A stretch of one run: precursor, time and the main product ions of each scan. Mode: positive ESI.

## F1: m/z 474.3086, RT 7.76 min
strong (>30%): 123.118 173.090 197.090 211.155 220.938 250.940 272.152 301.948 389.271 457.136 464.200 471.266 472.305 472.359

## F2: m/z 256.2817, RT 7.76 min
strong (>30%): 102.094 110.985 134.016 142.115 171.034 172.170 183.120 184.131 187.004 189.169 234.189 237.158 240.263 254.083

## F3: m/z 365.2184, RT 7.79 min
strong (>30%): 119.079 136.007 158.963 172.136 287.763 306.275 307.230 325.210 326.218 337.277 340.732 345.228 363.222 363.692

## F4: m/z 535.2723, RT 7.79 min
strong (>30%): 122.885 207.135 278.245 448.223 463.246 476.215 507.237
medium (5-30%): 237.106 279.193 385.656 398.913 421.243 462.495 533.323

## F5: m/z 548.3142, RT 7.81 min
strong (>30%): 140.141 177.106 330.924 414.864 415.042 433.029 461.264 469.277 480.324 481.245 526.503 528.020 545.283 545.361

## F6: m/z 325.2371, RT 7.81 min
strong (>30%): 119.083 129.066 157.100 158.909 180.146 180.977 183.139 201.117 219.028 245.077 260.184 267.267 297.673 323.119

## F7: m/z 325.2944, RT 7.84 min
strong (>30%): 133.085 149.111 155.052 175.146 176.913 207.069 223.200 232.147 233.228 278.000 283.130 286.305 295.192 323.349

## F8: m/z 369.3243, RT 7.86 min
strong (>30%): 367.238
medium (5-30%): 82.020 155.054 162.001 185.044 189.165 307.111 326.221 350.304 350.755 351.262 354.211 367.188 367.299

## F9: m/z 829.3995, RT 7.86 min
strong (>30%): 226.946 321.167 350.058 353.271 369.291 374.301 383.116 407.351 409.200 509.169 524.131 605.130 743.255 744.279

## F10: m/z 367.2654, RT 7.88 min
strong (>30%): 280.004 316.114 325.212 344.714 365.186
medium (5-30%): 46.919 108.043 178.036 243.826 245.220 304.380 326.215 364.307 365.138

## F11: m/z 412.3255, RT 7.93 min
strong (>30%): 376.319
medium (5-30%): 174.113 263.119 287.202 328.145 358.308 371.159 376.385 377.321 378.321 393.314 394.319
weak (<5%): 143.086 397.349

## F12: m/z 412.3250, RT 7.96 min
strong (>30%): 376.318
medium (5-30%): 181.105 377.321 393.308
weak (<5%): 156.041 235.796 250.174 273.170 295.143 320.085 325.666 329.158 371.274 397.233

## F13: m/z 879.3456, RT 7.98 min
strong (>30%): 123.041 191.148 226.948 286.109 288.920 323.195 412.291 465.089 473.131 479.306 526.604 541.295 688.449 760.213

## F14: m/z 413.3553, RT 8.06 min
strong (>30%): 110.997 125.131 133.105 133.164 175.082 201.064 233.223 253.105 284.173 295.208 315.231 376.318 393.306 411.320

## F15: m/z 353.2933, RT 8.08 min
strong (>30%): 221.114
medium (5-30%): 131.087 156.170 177.122 195.095 207.073 210.189 228.200 259.066 263.241 280.260 335.287 351.248 351.316

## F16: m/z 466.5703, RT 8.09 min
strong (>30%): 199.130 220.933 224.079 242.289 244.176 285.234 315.260 349.130 353.284 396.715 419.314 425.834 463.283 464.372

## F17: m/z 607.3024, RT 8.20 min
strong (>30%): 179.104 211.121 304.166 376.325 464.222 475.219 477.212 501.241 521.243 528.679 529.878 535.248 547.229 578.210

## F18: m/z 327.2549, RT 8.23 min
strong (>30%): 134.883 150.135 188.928 194.944 259.092 266.160 267.151 286.308 295.973 311.269 320.949 321.705 325.218 325.268

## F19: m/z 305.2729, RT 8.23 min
strong (>30%): 259.242
medium (5-30%): 77.918 80.952 95.088 135.114 147.116 177.165 189.163 203.179 235.176 249.184 260.245 269.223 287.238

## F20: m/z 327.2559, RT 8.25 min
strong (>30%): 109.099 153.102 160.129 183.134 223.095 247.095 253.083 269.906 273.320 286.309 287.315 299.795 317.089 325.271

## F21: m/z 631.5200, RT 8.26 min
strong (>30%): 327.229 328.232
medium (5-30%): 226.948 279.127 325.269 327.732 329.239 345.239 346.246 376.321 609.250 628.349 629.362
weak (<5%): 327.328

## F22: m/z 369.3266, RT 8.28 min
strong (>30%): 327.229
medium (5-30%): 133.101 231.040 262.852 266.277 284.136 326.181 327.281 328.229 337.205 345.238 346.240 367.231 367.307

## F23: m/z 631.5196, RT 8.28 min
strong (>30%): 327.228
medium (5-30%): 211.159 226.951 264.089 325.269 327.172 328.230 362.924 430.913 532.368 566.359 575.330 628.348 629.408

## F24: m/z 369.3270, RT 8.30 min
strong (>30%): 327.229 328.232
medium (5-30%): 206.890 216.132 270.086 292.257 326.204 327.037 329.230 345.239 346.240 346.287 367.303 367.345

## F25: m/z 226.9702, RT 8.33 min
strong (>30%): 95.094 105.076 143.998 145.929 145.956 163.939 172.114 184.983 185.122 207.208 215.107 221.235 223.945 225.019

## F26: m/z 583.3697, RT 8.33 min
strong (>30%): 125.091 133.024 175.032 180.206 185.084 246.101 257.186 271.170 285.140 309.153 362.938 431.274 519.287 545.306

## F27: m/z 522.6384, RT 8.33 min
strong (>30%): 166.997 391.257 520.399
medium (5-30%): 180.981 250.148 260.217 282.903 354.328 358.151 376.243 392.269 490.363 507.995 520.657

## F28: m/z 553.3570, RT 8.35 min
strong (>30%): 139.070 188.041 211.113 216.074 242.156 248.072 292.088 322.105 360.872 362.874 398.827 550.471 550.619 551.396

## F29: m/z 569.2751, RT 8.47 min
strong (>30%): 106.072 158.975 200.157 226.950 317.323 362.928 387.221 395.132 402.323 430.906 499.122 529.956 537.818 566.947

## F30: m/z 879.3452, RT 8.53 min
strong (>30%): 271.235 291.210 356.958 401.928 409.137 657.797 738.814 745.400 759.215 760.222 799.191 832.484 871.982 877.243

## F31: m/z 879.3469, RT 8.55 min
strong (>30%): 176.068 270.983 358.185 473.091 494.801 547.170 565.133 638.793 651.789 762.218 816.236 828.722 873.493 877.530

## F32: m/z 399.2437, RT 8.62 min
strong (>30%): 143.088 152.064 173.089 173.125 243.077 262.919 266.251 281.225 297.220 299.230 307.231 350.774 364.358 397.306

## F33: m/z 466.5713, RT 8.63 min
strong (>30%): 96.080 141.057 165.130 170.032 223.076 242.282 263.220 299.210 327.224 421.251 423.239 424.227 444.189 463.381

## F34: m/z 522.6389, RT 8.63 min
strong (>30%): 146.994 197.007 197.234 249.063 251.155 252.874 275.122 333.783 368.200 468.820 481.350 519.312 519.844 520.396

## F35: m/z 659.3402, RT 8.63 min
strong (>30%): 339.286 340.288
medium (5-30%): 226.954 283.034 341.293 347.259 349.248 420.345 569.234 657.378
weak (<5%): 135.084 353.837 616.337 629.902

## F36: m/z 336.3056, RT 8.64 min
strong (>30%): 163.116 205.148 258.275 297.213 297.333 299.224 306.112 317.702 333.790 334.252 334.732

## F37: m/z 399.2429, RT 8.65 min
strong (>30%): 98.976 152.072 212.074 272.291 294.947 333.165 339.286 340.278 355.253 356.137 357.147 364.353 373.726 396.299

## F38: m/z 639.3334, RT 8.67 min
strong (>30%): 171.118 226.950 236.929 253.203 507.201 541.756 547.236 548.239 561.242 590.259 621.271 622.272 626.392 637.400

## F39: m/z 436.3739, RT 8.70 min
strong (>30%): 242.210 270.241
medium (5-30%): 109.033 195.093 214.179 248.153 255.106 271.243 301.143 378.131 392.832 393.412 410.397 433.265

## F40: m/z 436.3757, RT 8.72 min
strong (>30%): 214.181 270.241 271.245 272.246
medium (5-30%): 112.974 180.087 242.210 247.168 290.845 294.092 402.261 428.171 434.204 434.280

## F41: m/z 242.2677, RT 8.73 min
strong (>30%): 111.080 113.098 153.130 169.018 181.192 185.126 187.127 196.993 209.965 223.211 224.238 225.235 227.100 237.042

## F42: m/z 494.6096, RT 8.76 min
strong (>30%): 167.142 221.085 275.801 286.699 292.275 294.166 315.183 350.254 398.259 415.262 435.207 454.329 471.221 492.556

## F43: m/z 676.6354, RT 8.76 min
strong (>30%): 351.287
medium (5-30%): 348.276 352.292 357.288 512.430
weak (<5%): 237.120 339.271 339.781 348.779 348.889 494.900 503.423 503.922 513.428

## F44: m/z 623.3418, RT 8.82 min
strong (>30%): 463.219 477.227 485.230 506.233 523.227 531.240 532.238 549.249 550.258 551.261 553.264 559.235 605.278 621.425

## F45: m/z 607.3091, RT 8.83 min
strong (>30%): 122.103 184.127 187.039 263.121 288.916 321.234 339.288 375.213 389.245 430.797 492.551 501.236 547.237 604.318

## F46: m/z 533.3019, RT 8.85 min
strong (>30%): 487.253 500.212 502.221 505.254 515.242 516.244
medium (5-30%): 185.123 195.095 263.133 281.714 301.207 306.106 514.236 517.254

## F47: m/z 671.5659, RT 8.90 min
strong (>30%): 153.162 223.128 226.951 254.199 356.279 400.988 401.245 417.231 472.092 537.266 577.805 616.491 668.311 669.300

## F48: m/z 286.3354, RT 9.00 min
strong (>30%): 284.295
weak (<5%): 96.083 100.070 123.108 156.137 158.966 184.893 211.007 213.128 228.150 272.907 273.174 273.207 283.153

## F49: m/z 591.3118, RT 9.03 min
strong (>30%): 306.275 307.280 589.404
medium (5-30%): 110.105 150.092 297.006 305.175 308.283 433.250 519.274 530.333 531.235 532.237 589.452

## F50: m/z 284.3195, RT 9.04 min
strong (>30%): 102.093 121.106 122.037 163.145 225.220 239.094 247.239 265.257

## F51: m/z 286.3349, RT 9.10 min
strong (>30%): 284.294
medium (5-30%): 100.080 111.120 125.134 158.147 169.101 177.167 187.154 234.941 268.295 271.250 284.054

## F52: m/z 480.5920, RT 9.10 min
strong (>30%): 121.103 125.130 141.142 172.114 277.290 337.349 379.292 430.444 439.130 439.167 440.133 441.132 447.467 462.304

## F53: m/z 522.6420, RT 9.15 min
strong (>30%): 192.033 270.312 271.318 291.062 320.871 320.982 386.135 389.147 416.228 447.329 465.969 516.460 520.417 520.578

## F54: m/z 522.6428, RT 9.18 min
strong (>30%): 163.031 217.091 270.316 278.218 327.146 342.236 349.290 358.306 373.304 442.481 464.234 485.318 500.769 520.579

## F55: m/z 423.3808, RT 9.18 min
strong (>30%): 107.086 217.191 220.935 221.052 354.074 364.180 383.324 383.379 389.178 389.347 409.448 420.277 421.238 421.304

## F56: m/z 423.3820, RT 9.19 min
strong (>30%): 226.953 257.066 356.216 357.150 372.079 377.329 381.721 382.659 385.165 402.324 407.357 421.122 421.241 421.305

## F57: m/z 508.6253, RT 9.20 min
strong (>30%): 177.111 226.947 303.179 336.210 371.170 411.787 421.228 505.450 506.467
medium (5-30%): 139.006 299.163 394.256 419.824 488.229

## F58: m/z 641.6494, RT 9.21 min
strong (>30%): 332.292 333.294
medium (5-30%): 155.096 232.908 236.157 241.170 283.276 335.303 370.963 510.182 606.895 617.030 625.387 639.401

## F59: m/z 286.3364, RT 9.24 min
strong (>30%): 284.294
medium (5-30%): 99.116 125.065 125.096 193.884 195.133 206.976 220.106 228.910 235.163 245.187 253.177 269.295 274.175

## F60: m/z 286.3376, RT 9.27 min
strong (>30%): 268.302 284.295
medium (5-30%): 159.138 212.999 220.933 224.941 233.225 239.112 242.946 244.160 251.168 284.328

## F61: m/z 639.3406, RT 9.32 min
strong (>30%): 451.207 465.223 503.243 508.283 535.269 537.247 552.275 553.275 562.254 579.257 580.260 637.264
medium (5-30%): 563.264 637.549

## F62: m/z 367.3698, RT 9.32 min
strong (>30%): 109.098 119.089 133.101 145.101 147.118 157.098 159.116 255.208 273.257 365.314
medium (5-30%): 139.141 199.146 345.768 365.122

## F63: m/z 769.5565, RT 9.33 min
strong (>30%): 226.950 226.984 227.092 362.922 475.299 566.880 707.445
medium (5-30%): 181.126 247.179 286.196 313.308 430.910 516.332 634.877

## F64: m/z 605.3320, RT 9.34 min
strong (>30%): 477.221 531.234 532.239 533.252 534.257 603.464
medium (5-30%): 378.236 473.234 474.227 489.265 505.213 505.261 576.238 603.404

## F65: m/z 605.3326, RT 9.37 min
strong (>30%): 505.256 533.252 602.457 603.402
medium (5-30%): 144.092 159.117 226.955 255.135 273.106 311.315 314.959 460.220 535.212 603.475

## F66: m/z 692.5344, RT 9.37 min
strong (>30%): 129.009 173.134 200.169 243.244 263.140 325.219 424.902 430.912 488.438 562.325 572.249 676.617 689.445 690.428

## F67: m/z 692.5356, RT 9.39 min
strong (>30%): 213.072 226.949 227.950 247.148 332.279 357.243 385.236 386.244 397.293 463.902 467.387 492.888 556.441 689.493

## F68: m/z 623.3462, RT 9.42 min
strong (>30%): 545.253 546.255 573.250 605.276 606.277
medium (5-30%): 421.246 475.210 535.263 547.263 563.262 564.268 574.255 607.279 621.267

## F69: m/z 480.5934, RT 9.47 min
strong (>30%): 136.086 139.111 139.146 228.282 271.115 309.219 310.161 343.121 400.908 430.375 434.301 437.296 439.133 478.769

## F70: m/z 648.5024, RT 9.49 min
strong (>30%): 200.166 201.164 220.937 313.180 317.136 442.929 447.888 448.870 483.409 485.349 505.321 532.103 577.356 630.408

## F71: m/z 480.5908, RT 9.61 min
strong (>30%): 121.101 140.960 210.193 242.291 242.926 285.287 321.864 325.289 345.172 382.313 441.297 442.311 464.305 477.814

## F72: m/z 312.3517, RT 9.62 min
strong (>30%): 275.270 293.287 310.311
medium (5-30%): 109.103 114.089 148.954 153.126 184.174 213.190 224.239 260.184 271.254 310.138 310.272

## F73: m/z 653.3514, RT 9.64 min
strong (>30%): 422.236 451.209 465.226 493.215 503.245 504.245 507.293 508.279 535.270 551.255 553.278 580.261 581.277 635.280

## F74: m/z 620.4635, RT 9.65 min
strong (>30%): 226.953 259.113 265.143 309.333 311.251 321.721 342.810 388.850 449.335 488.952 555.362 617.416 617.932 618.857

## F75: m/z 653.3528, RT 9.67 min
strong (>30%): 465.230 466.228 503.243 508.276 521.299 522.290 535.266 537.251 549.288 550.302 576.283 607.288 620.413 635.279

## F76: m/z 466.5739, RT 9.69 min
strong (>30%): 464.369
medium (5-30%): 214.249 242.213 242.282 243.212 265.964 270.242 270.314 271.242 272.139 299.929 423.318 424.323 428.765

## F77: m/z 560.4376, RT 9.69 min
strong (>30%): 151.135 234.083 235.098 252.149 267.189 273.224 288.925 293.015 297.144 348.329 482.274 521.277 550.483 557.367

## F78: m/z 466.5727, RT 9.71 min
strong (>30%): 464.371
medium (5-30%): 149.129 242.209 242.279 243.213 270.246 271.245 279.273 380.348 423.324 423.828 424.323 442.291 450.966

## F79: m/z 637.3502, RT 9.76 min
strong (>30%): 545.251 559.270 560.276 587.265 619.288 620.300
medium (5-30%): 226.953 362.931 485.231 499.216 503.243 546.261 573.249 588.268

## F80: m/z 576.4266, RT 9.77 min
strong (>30%): 122.063 123.123 194.120 204.138 220.943 230.966 298.091 307.268 490.185 510.426 565.408 573.437 573.895 574.406

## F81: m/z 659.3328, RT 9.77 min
strong (>30%): 174.133 222.116 320.868 367.214 391.117 479.848 515.392 539.213 585.251 600.265 617.443 619.289 627.257 657.366

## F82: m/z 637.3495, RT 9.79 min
strong (>30%): 226.952 545.255 559.272 560.273 619.293 620.294
medium (5-30%): 362.929 430.914 513.232 531.238 546.255 547.264 573.253 587.266

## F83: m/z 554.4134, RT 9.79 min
strong (>30%): 158.964 177.116 226.947 232.132 260.132 264.926 340.356 354.892 391.271 398.412 417.228 542.404 545.755 552.454

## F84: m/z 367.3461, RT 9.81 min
strong (>30%): 89.063 98.100 150.026 165.093 168.141 178.884 186.922 259.241 287.188 301.149 365.110 365.142 365.181 365.310

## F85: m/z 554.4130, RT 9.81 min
strong (>30%): 159.091 216.920 231.174 419.349 424.089 462.259 479.255 503.460 518.823 519.331 524.349 551.337 551.355 551.899

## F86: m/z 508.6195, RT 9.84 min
strong (>30%): 115.046 209.112 240.263 307.914 367.305 371.181 437.237 471.356 505.446 506.315 506.361 506.514 506.558 506.595

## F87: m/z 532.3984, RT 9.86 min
strong (>30%): 188.102 226.950 325.135 395.224 465.219 467.299 471.796 521.357 522.356 529.320 529.882 530.385 530.491 530.526

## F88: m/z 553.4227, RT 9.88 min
strong (>30%): 214.161 216.921 243.171 347.101 355.215 365.219 422.006 524.367 543.874 550.621 551.323 551.400 551.455 551.638

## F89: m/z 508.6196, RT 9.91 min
strong (>30%): 144.087 158.961 166.090 226.954 270.310 306.890 347.783 371.167 385.151 397.235 492.553 497.384 506.474 506.562

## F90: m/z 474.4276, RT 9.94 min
strong (>30%): 137.058 360.327
medium (5-30%): 135.045 136.092 138.062 172.115 193.140 200.951 266.262 292.258 361.322 403.004 472.241 472.487

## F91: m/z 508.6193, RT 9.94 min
strong (>30%): 109.063 112.050 232.131 256.304 287.164 295.143 371.158 439.186 442.859 469.516 489.824 499.342 506.464 506.568

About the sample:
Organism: Cyanobacteria
MS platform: maXis
Preparation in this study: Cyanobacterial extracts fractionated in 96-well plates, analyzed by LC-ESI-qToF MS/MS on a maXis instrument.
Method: LC-ESI-qToF MS/MS, maXis
Dataset: Cyanobacteria
